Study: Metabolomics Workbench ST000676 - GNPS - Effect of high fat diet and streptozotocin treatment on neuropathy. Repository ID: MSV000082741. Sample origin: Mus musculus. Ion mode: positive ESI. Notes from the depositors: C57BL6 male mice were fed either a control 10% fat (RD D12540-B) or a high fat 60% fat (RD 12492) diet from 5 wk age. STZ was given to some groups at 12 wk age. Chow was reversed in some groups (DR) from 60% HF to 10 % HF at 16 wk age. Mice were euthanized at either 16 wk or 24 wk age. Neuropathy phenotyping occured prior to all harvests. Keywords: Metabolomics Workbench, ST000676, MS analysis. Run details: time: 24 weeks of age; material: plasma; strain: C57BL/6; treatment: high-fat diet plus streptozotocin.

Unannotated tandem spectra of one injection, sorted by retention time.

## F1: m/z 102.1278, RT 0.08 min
60.045	100
60.082	17
102.125	59

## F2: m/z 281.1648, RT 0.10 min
149.023	53
150.026	79
151.028	100
206.090	8
207.090	17
281.168	27

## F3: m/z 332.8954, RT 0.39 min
136.939	100
168.946	4
234.916	84
332.893	31

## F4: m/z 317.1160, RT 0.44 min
136.939	100
218.943	49
234.916	22
256.982	4
317.115	59

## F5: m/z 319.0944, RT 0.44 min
136.939	11
138.937	19
218.943	5
220.942	10
234.919	1
236.916	6
258.983	1
274.914	1
319.097	100

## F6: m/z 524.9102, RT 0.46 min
112.895	28
114.891	19
136.939	21
260.926	16
270.833	21
276.899	14
278.900	39
278.951	39
292.874	23
344.988	19
360.958	99
425.136	74
427.135	100
442.748	14
442.907	31
464.995	51
480.970	16
524.912	45

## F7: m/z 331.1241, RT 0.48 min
104.992	89
271.102	100
331.124	71

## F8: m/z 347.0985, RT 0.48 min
120.965	100
287.076	83
347.098	52

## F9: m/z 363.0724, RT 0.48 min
136.939	100
303.051	28
346.014	4
363.074	20

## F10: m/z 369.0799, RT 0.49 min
105.070	2
112.896	2
120.965	2
136.937	2
249.118	1
271.080	1
279.003	3
286.931	1
286.971	2
287.074	3
287.091	2
287.123	3
287.144	1
301.144	3
309.048	1
309.064	3
309.102	1
369.078	100

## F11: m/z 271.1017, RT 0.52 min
69.071	1
112.894	3
114.892	6
119.082	1
179.083	1
211.186	4
217.200	1
228.092	1
229.162	1
235.203	1
253.184	2
253.210	2
253.227	1
254.148	2
254.178	1
254.186	2
271.103	100

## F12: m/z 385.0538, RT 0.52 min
120.964	2
136.939	20
265.086	1
287.069	2
302.136	2
303.050	28
303.108	9
303.137	3
317.114	4
324.005	2
325.032	17
325.109	2
325.129	1
326.147	1
368.000	3
368.265	1
385.054	100

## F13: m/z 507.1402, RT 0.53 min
409.162	4
425.138	100
507.136	12

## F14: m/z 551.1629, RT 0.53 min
325.040	7
425.138	7
447.118	25
453.168	100
551.156	40

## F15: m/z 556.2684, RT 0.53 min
170.128	4
277.083	10
329.066	16
330.054	5
330.075	9
330.143	8
330.217	6
414.203	5
425.137	100
456.163	10
494.124	13
497.211	6
497.230	6
539.170	7

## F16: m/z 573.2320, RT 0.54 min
120.966	38
287.077	54
347.034	21
347.097	100
513.207	21
573.234	22

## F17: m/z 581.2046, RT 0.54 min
128.953	37
293.079	5
303.048	9
317.119	15
355.086	26
355.131	37
355.177	13
409.164	5
425.137	19
437.188	10
453.168	100
455.168	20
477.152	49
519.215	21
521.166	4
535.174	4

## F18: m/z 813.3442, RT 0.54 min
425.135	37
426.139	55
427.137	100

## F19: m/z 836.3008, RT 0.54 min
421.198	16
421.222	8
421.937	4
422.142	4
422.201	11
422.243	5
425.136	38
426.138	9
450.121	6
450.142	13
450.173	10
453.170	97
454.172	100
776.034	5
836.306	8

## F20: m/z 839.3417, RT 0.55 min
425.135	61
453.167	100
839.341	13

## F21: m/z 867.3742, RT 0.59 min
453.167	100
454.059	8
454.397	10
454.722	19
454.884	8
867.372	12

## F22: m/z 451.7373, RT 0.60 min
228.991	33
331.137	30
435.156	23
435.178	100

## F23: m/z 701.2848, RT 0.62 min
437.191	38
453.166	100
455.163	9
581.244	7
641.161	5
701.275	28

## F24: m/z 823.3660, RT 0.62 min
409.162	24
437.193	100
823.368	36

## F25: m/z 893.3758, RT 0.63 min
453.166	100
454.170	7
478.167	6
479.161	96
893.370	46

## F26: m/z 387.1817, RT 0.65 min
105.070	57
121.064	10
147.065	3
175.015	13
231.078	3
267.124	6
275.069	4
331.130	41
387.185	100

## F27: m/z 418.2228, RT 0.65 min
119.086	33
120.088	34
121.093	11
122.097	2
135.080	4
136.083	2
377.106	2
383.223	2
418.219	100

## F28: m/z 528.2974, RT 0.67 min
119.085	39
135.080	12
177.113	5
281.133	7
327.201	20
415.211	100
454.175	6
468.137	6
493.379	10
511.386	12
528.300	53

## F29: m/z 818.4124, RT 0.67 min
119.085	9
281.139	6
387.183	28
404.207	10
415.211	100
432.238	49
818.420	35

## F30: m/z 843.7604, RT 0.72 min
119.084	8
413.199	13
415.213	65
429.295	6
430.224	13
432.237	39
437.192	7
453.166	100
454.177	11
455.170	5
456.173	5
